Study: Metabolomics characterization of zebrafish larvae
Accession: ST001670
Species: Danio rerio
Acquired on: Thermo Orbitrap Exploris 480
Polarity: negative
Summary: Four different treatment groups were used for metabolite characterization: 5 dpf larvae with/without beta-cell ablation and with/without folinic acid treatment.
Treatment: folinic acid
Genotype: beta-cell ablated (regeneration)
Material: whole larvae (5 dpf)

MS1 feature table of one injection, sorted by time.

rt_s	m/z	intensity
531	232.979	7.2e4
531	196.994	6.6e4
531	223.020	6.6e4
531	99.006	6.5e4
532	85.004	4.2e5
532	116.929	1.5e5
532	98.025	1.4e5
532	106.041	7.6e4
533	121.030	1.8e5
535	195.906	6.3e4
536	272.883	7.2e4
536	236.953	7.2e4
536	75.009	2.5e5
537	121.031	1.7e5
539	124.002	2.2e5
540	78.959	6.6e4
540	216.135	7.3e4
541	85.004	4.8e5
541	93.009	2.3e5
541	244.142	6.4e4
542	134.047	7.8e4
542	128.960	2.5e5
544	75.009	2.3e5
544	98.025	1.7e5
545	144.973	4.1e5
547	422.891	5.9e5
547	85.004	3.7e5
547	310.898	9.6e4
547	518.909	5.5e4
547	237.953	6.3e5
547	336.971	6.2e5
547	156.984	5.4e5
547	434.948	5.3e5
547	141.974	5.2e5
547	454.918	5.2e5
547	356.940	5.0e5
547	339.924	4.3e5
547	686.811	4.2e5
547	732.836	3.8e5
547	238.994	3.8e5
547	419.891	3.6e5
547	435.904	3.5e5
547	532.925	3.5e5
547	506.888	3.3e5
547	618.844	2.7e5
547	194.947	2.5e5
547	533.882	2.3e5
547	129.955	2.1e5
547	424.889	2.1e5
547	688.810	2.1e5
547	226.937	2.1e5
547	420.932	2.1e5
547	157.005	2.0e5
547	326.912	2.0e5
547	522.866	1.8e5
547	537.884	1.8e5
547	296.919	1.7e5
547	241.948	1.6e5
547	770.772	1.6e5
547	716.822	1.6e5
547	588.834	1.5e5
547	631.859	1.5e5
547	157.043	1.5e5
547	439.907	1.5e5
547	729.837	1.4e5
547	747.854	1.3e5
547	521.866	1.0e5
547	202.091	1.0e5
547	421.889	9.7e4
547	454.899	9.7e4
547	130.958	9.1e4
547	252.039	8.2e4
547	212.957	8.0e4
547	438.886	8.0e4
547	88.237	7.2e4
547	718.820	7.1e4
547	79.018	6.1e4
547	318.914	5.9e4
547	314.980	5.8e4
547	319.956	5.6e4
547	258.964	5.6e4
547	70.319	5.6e4
547	117.056	5.5e4
548	126.965	3.9e5
548	93.021	1.8e5
548	135.042	8.1e4
548	118.016	6.0e4
548	354.927	5.5e4
551	92.011	1.5e5
552	114.980	1.3e5
553	119.035	4.8e5
553	242.950	2.7e5
553	325.909	9.3e4
553	126.955	8.3e4
553	86.025	6.3e4
553	454.918	6.3e5
553	552.897	5.7e5
553	125.960	5.6e5
553	686.811	4.9e5
553	629.860	4.8e5
